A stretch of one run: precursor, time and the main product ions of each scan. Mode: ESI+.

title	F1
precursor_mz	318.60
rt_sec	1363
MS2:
57.0682 0.02,
135.0419 0.47,
136.0438 0.04,
146.0708 0.03,
161.0957 1.00,
162.0986 0.08,
177.0521 0.06,
311.1619 0.24,
311.1693 0.17,
312.1681 0.05,
312.3616 0.12,
313.3622 0.03,
313.3697 0.02

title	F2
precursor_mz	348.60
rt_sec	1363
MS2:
57.0661 0.17,
57.0682 0.23,
69.0681 0.23,
98.9833 0.24,
109.0994 0.17,
164.9168 0.27,
164.9205 0.31,
164.9241 0.16,
192.0928 0.18,
192.0967 0.22,
203.0469 0.17,
210.1003 0.26,
210.1064 1.00,
210.1145 0.63,
210.1206 0.19,
326.9631 0.20,
326.9682 0.26,
327.0697 0.21,
327.0799 0.39,
327.0875 0.19,
331.2083 0.17,
338.3384 0.23

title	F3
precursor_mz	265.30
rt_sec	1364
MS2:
55.0533 0.03,
57.0692 0.19,
67.0541 0.03,
69.0703 0.03,
71.0478 0.02,
71.0857 0.05,
74.0585 0.03,
74.0609 0.04,
88.0738 0.14,
102.0895 0.09,
102.0923 0.06,
116.1027 0.02,
116.1057 0.03,
116.1087 0.03,
158.1496 0.02,
241.0673 0.03,
256.2646 1.00,
257.2566 0.06,
257.2656 0.16,
258.2708 0.02

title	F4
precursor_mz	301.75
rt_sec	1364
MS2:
57.0681 0.02,
105.0294 0.02,
135.0434 0.59,
146.0689 0.02,
147.0444 0.03,
161.0955 1.00,
177.0537 0.08

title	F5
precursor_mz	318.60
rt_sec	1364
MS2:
57.0681 0.04,
60.0794 0.02,
135.0434 0.54,
136.0452 0.05,
136.0485 0.03,
146.0706 0.04,
161.0955 1.00,
162.0984 0.10,
177.0500 0.05,
177.0575 0.04,
311.1639 0.27,
312.1676 0.04,
312.1726 0.04,
312.3462 0.04,
312.3586 0.16,
312.3636 0.15,
313.3618 0.04,
313.3667 0.04,
313.3742 0.02

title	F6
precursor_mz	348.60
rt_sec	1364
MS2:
57.0692 0.28,
83.0824 0.19,
95.0865 0.20,
98.9817 0.21,
107.0852 0.17,
109.0993 0.22,
164.9202 0.45,
184.8847 0.19,
192.1003 0.30,
203.0485 0.43,
210.1101 1.00,
324.3255 0.17,
326.9626 0.33,
327.0743 0.46,
327.9686 0.23,
328.0881 0.28,
331.2078 0.21,
332.3303 0.16,
338.3379 0.32,
340.3524 0.16

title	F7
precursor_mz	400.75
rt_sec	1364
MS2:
57.0681 0.32,
71.0821 0.21,
89.0554 0.20,
133.0864 0.31,
164.9166 0.48,
164.9220 0.50,
184.8847 0.26,
184.8905 0.28,
186.9117 0.21,
283.2578 0.59,
283.2625 0.70,
284.2652 0.23,
301.1427 0.21,
311.2952 1.00,
312.2892 0.20,
312.2991 0.29,
327.0794 0.27,
385.2299 0.20,
385.2933 0.20,
393.2923 0.29,
399.1772 0.22,
399.1828 0.21

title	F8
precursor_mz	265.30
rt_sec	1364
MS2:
55.0512 0.03,
55.0543 0.04,
57.0681 0.20,
58.0704 0.02,
67.0518 0.03,
69.0680 0.03,
71.0845 0.05,
74.0585 0.04,
81.0667 0.02,
83.0837 0.02,
88.0738 0.16,
95.0851 0.02,
102.0895 0.09,
109.0963 0.02,
116.1057 0.05,
158.1514 0.03,
158.1567 0.02,
241.0629 0.03,
256.2646 1.00,
257.2634 0.14,
257.2791 0.03,
258.2821 0.02

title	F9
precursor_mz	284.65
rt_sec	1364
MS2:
55.0522 0.68,
57.0692 1.00,
60.0783 0.29,
67.0518 0.29,
69.0657 0.33,
71.0821 0.48,
81.0654 0.65,
83.0824 0.29,
89.0581 0.63,
95.0837 0.69,
107.0837 0.47,
109.0978 0.32,
164.9184 0.56,
201.0471 0.74,
250.9685 0.36,
267.0020 0.42,
279.0914 0.72,
282.2168 0.29,
282.2758 0.32

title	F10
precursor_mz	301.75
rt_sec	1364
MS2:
57.0681 0.04,
109.0641 0.02,
135.0417 0.49,
146.0672 0.02,
146.0740 0.03,
147.0393 0.02,
161.0955 1.00,
177.0537 0.06

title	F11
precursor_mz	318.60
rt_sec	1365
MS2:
57.0692 0.04,
60.0805 0.03,
135.0417 0.50,
136.0436 0.03,
136.0469 0.04,
146.0689 0.03,
146.0740 0.02,
147.0410 0.02,
161.0937 1.00,
162.0966 0.10,
177.0537 0.04,
177.0575 0.04,
311.1664 0.22,
312.1577 0.03,
312.1627 0.05,
312.1800 0.03,
312.3239 0.03,
312.3313 0.02,
312.3462 0.03,
312.3611 0.21,
313.3618 0.05,
313.3692 0.04

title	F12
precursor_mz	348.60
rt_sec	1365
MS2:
57.0692 0.26,
83.0837 0.23,
164.9166 0.36,
164.9220 0.21,
184.8885 0.21,
192.0945 0.25,
192.0983 0.35,
192.1022 0.24,
203.0485 0.31,
210.1081 1.00,
210.1142 0.52,
210.1183 0.50,
324.3230 0.20,
326.9601 0.26,
326.9677 0.34,
327.0616 0.20,
327.0718 0.51,
327.0794 0.49,
328.9583 0.18,
332.3303 0.20,
340.3524 0.18,
341.2698 0.20

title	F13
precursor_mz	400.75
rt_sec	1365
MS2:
109.0978 0.26,
109.1007 0.21,
164.9202 0.88,
164.9274 0.22,
164.9310 0.22,
180.8905 0.43,
184.8828 0.23,
184.8885 0.28,
186.9117 0.21,
283.2507 0.35,
283.2578 1.00,
283.2625 0.97,
284.2628 0.22,
311.2927 0.84,
312.2941 0.29,
327.0768 0.38,
327.0819 0.39,
328.0804 0.22,
385.2299 0.23,
385.2933 0.27,
399.1688 0.36,
399.1744 0.43

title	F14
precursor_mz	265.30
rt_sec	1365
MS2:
55.0523 0.03,
55.0554 0.03,
57.0693 0.20,
69.0692 0.03,
71.0467 0.03,
71.0822 0.05,
71.0846 0.05,
74.0586 0.07,
81.0668 0.02,
81.0693 0.02,
83.0825 0.02,
85.1010 0.02,
88.0739 0.14,
102.0896 0.09,
109.0994 0.02,
116.1043 0.05,
130.1218 0.03,
158.1498 0.03,
213.0364 0.03,
241.0697 0.03,
256.2626 1.00,
257.2659 0.19

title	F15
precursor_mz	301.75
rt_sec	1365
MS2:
57.0703 0.02,
105.0295 0.02,
105.0684 0.03,
135.0419 0.54,
146.0691 0.03,
146.0724 0.03,
147.0428 0.02,
161.0957 1.00,
164.9168 0.02,
177.0446 0.02,
177.0483 0.04,
177.0520 0.08,
177.0558 0.06,
203.1068 0.02

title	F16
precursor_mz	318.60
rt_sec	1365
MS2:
57.0682 0.05,
60.0794 0.03,
135.0419 0.60,
136.0421 0.03,
136.0486 0.04,
146.0691 0.05,
146.0724 0.03,
147.0428 0.02,
161.0957 1.00,
162.0968 0.10,
162.1057 0.02,
177.0520 0.06,
203.1028 0.02,
311.1642 0.28,
311.1766 0.05,
312.1630 0.06,
312.1704 0.05,
312.3292 0.02,
312.3590 0.25,
312.3738 0.07,
313.3621 0.06,
313.3671 0.05

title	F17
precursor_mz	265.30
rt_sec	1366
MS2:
55.0534 0.05,
57.0682 0.14,
69.0669 0.03,
69.0692 0.03,
71.0846 0.06,
74.0598 0.03,
81.0693 0.03,
88.0739 0.13,
102.0896 0.09,
102.0925 0.06,
105.0698 0.02,
107.0838 0.02,
116.1058 0.03,
129.0670 0.02,
158.1498 0.02,
158.1568 0.02,
241.0653 0.02,
256.2626 1.00,
256.2829 0.02,
257.2659 0.14

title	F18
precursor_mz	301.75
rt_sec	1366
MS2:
57.0682 0.03,
57.0714 0.02,
81.0668 0.02,
105.0655 0.02,
109.0613 0.02,
133.0962 0.02,
135.0419 0.52,
146.0708 0.03,
161.0957 1.00,
177.0483 0.04,
177.0520 0.08,
177.0614 0.03,
203.1028 0.04,
203.1068 0.03,
255.0976 0.02,
255.1066 0.02

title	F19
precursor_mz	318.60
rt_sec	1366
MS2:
57.0682 0.04,
57.0703 0.03,
60.0805 0.03,
135.0419 0.59,
136.0454 0.04,
136.0503 0.02,
146.0691 0.03,
161.0957 1.00,
162.0950 0.09,
162.0986 0.09,
177.0539 0.07,
177.0595 0.04,
203.1068 0.02,
311.1618 0.23,
312.1655 0.07,
312.3391 0.03,
312.3441 0.06,
312.3639 0.31,
313.3571 0.05,
313.3621 0.06,
313.3671 0.07,
313.3745 0.05

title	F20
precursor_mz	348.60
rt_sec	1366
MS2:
57.0682 0.22,
81.0693 0.22,
164.9150 0.24,
164.9204 0.35,
164.9240 0.17,
192.0927 0.17,
192.0966 0.21,
192.1005 0.22,
203.0468 0.23,
210.1063 1.00,
210.1104 0.96,
267.0023 0.17,
326.9554 0.16,
326.9604 0.34,
326.9655 0.24,
327.0670 0.18,
327.0721 0.36,
327.0797 0.51,
327.0873 0.26,
328.0808 0.18,
335.1259 0.20,
340.3967 0.19

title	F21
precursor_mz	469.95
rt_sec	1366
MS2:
89.0582 0.21,
133.0817 0.25,
164.9168 0.61,
180.8888 0.19,
184.8868 0.31,
283.1707 0.22,
306.8557 0.18,
439.2946 0.26,
443.2018 0.49,
443.3348 1.00,
444.2101 0.20,
444.3374 0.26,
448.2639 0.23,
455.3177 0.59,
456.3067 0.23,
457.3208 0.19,
457.3508 0.20,
459.1840 0.70,
463.3446 0.22

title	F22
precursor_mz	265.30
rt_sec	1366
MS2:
55.0534 0.05,
57.0682 0.18,
69.0681 0.03,
69.0704 0.03,
71.0846 0.04,
74.0574 0.04,
74.0598 0.04,
81.0705 0.04,
88.0726 0.13,
95.0825 0.02,
102.0882 0.11,
105.0684 0.02,
116.1043 0.04,
130.1138 0.02,
158.1498 0.02,
158.1551 0.04,
213.0385 0.02,
256.2626 1.00,
257.2524 0.03,
257.2636 0.16,
257.2726 0.08,
257.2772 0.05

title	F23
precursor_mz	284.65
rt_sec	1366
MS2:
55.0534 0.46,
57.0682 0.95,
67.0541 0.43,
69.0681 0.54,
71.0857 0.39,
81.0705 0.29,
83.0825 0.31,
89.0595 0.75,
93.0660 0.43,
95.0825 0.32,
98.9818 0.29,
102.0882 0.26,
105.0655 0.31,
107.0824 0.29,
109.0965 0.34,
164.9204 0.31,
201.0454 1.00,
250.9644 0.47,
266.9954 0.50,
277.2116 0.28,
279.0917 0.75,
282.2195 0.44

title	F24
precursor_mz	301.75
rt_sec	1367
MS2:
57.0682 0.03,
91.0524 0.02,
109.0627 0.02,
135.0419 0.48,
135.0452 0.45,
146.0691 0.04,
161.0939 1.00,
177.0520 0.06,
177.0595 0.03,
203.1028 0.02,
203.1088 0.02

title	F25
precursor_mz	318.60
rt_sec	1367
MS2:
57.0682 0.07,
135.0419 0.58,
136.0421 0.03,
136.0470 0.05,
146.0708 0.03,
147.0428 0.03,
161.0939 1.00,
162.0950 0.10,
162.0986 0.09,
177.0483 0.04,
177.0539 0.06,
177.0595 0.03,
311.1618 0.26,
311.1667 0.21,
312.1580 0.03,
312.1680 0.07,
312.3292 0.02,
312.3391 0.03,
312.3615 0.42,
313.3596 0.08,
313.3646 0.08,
313.3696 0.07

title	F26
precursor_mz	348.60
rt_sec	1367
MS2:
57.0682 0.29,
71.0834 0.17,
89.0568 0.19,
95.0852 0.17,
98.9818 0.21,
109.0994 0.17,
123.1152 0.22,
164.9204 0.20,
184.8849 0.18,
192.0966 0.18,
192.1005 0.24,
203.0488 0.18,
210.1022 0.47,
210.1063 0.91,
210.1104 1.00,
326.9604 0.21,
326.9655 0.23,
326.9731 0.17,
327.0721 0.52,
327.0797 0.60,
328.0732 0.18,
338.3434 0.18

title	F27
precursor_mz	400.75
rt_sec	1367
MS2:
57.0682 0.23,
73.0461 0.29,
89.0568 0.34,
89.0608 0.25,
109.0994 0.24,
109.1023 0.23,
164.9168 0.58,
164.9222 0.48,
180.8963 0.25,
184.8849 0.25,
184.8907 0.27,
283.2605 1.00,
283.2676 0.65,
301.1430 0.21,
311.2856 0.62,
311.2930 0.82,
311.3004 0.70,
327.0721 0.21,
327.0797 0.22,
385.2386 0.25,
393.2955 0.21,
399.1805 0.36

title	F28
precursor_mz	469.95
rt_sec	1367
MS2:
89.0582 0.22,
133.0833 0.22,
164.9168 0.69,
180.8944 0.29,
184.8849 0.23,
443.2048 0.45,
443.3318 1.00,
444.3285 0.26,
444.3403 0.31,
445.3293 0.16,
449.3792 0.16,
455.2907 0.22,
455.3147 0.61,
456.3097 0.23,
457.3298 0.17,
457.3598 0.20,
459.1810 0.41,
459.3043 0.20

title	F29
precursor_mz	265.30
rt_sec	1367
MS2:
55.0534 0.06,
57.0682 0.17,
69.0669 0.04,
71.0846 0.04,
74.0574 0.04,
74.0622 0.02,
81.0680 0.03,
83.0851 0.03,
88.0752 0.11,
88.0792 0.04,
102.0882 0.11,
109.1009 0.02,
116.1043 0.04,
158.1498 0.04,
158.1568 0.02,
241.0653 0.03,
256.2626 1.00,
256.2874 0.02,
257.2636 0.16,
257.2749 0.07

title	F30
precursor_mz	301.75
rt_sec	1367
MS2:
55.0523 0.02,
57.0682 0.03,
57.0703 0.03,
68.9958 0.02,
91.0524 0.02,
105.0281 0.02,
105.0713 0.02,
109.0613 0.02,
118.0760 0.02,
133.0995 0.02,
135.0419 0.49,
146.0674 0.03,
146.0708 0.03,
146.0758 0.03,
147.0394 0.03,
161.0939 1.00,
177.0446 0.02,
177.0502 0.07,
177.0539 0.08,
203.1068 0.02,
203.1108 0.02,
255.0999 0.02

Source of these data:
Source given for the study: Water
Method: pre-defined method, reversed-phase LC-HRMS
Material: drinking water passive sampler extract
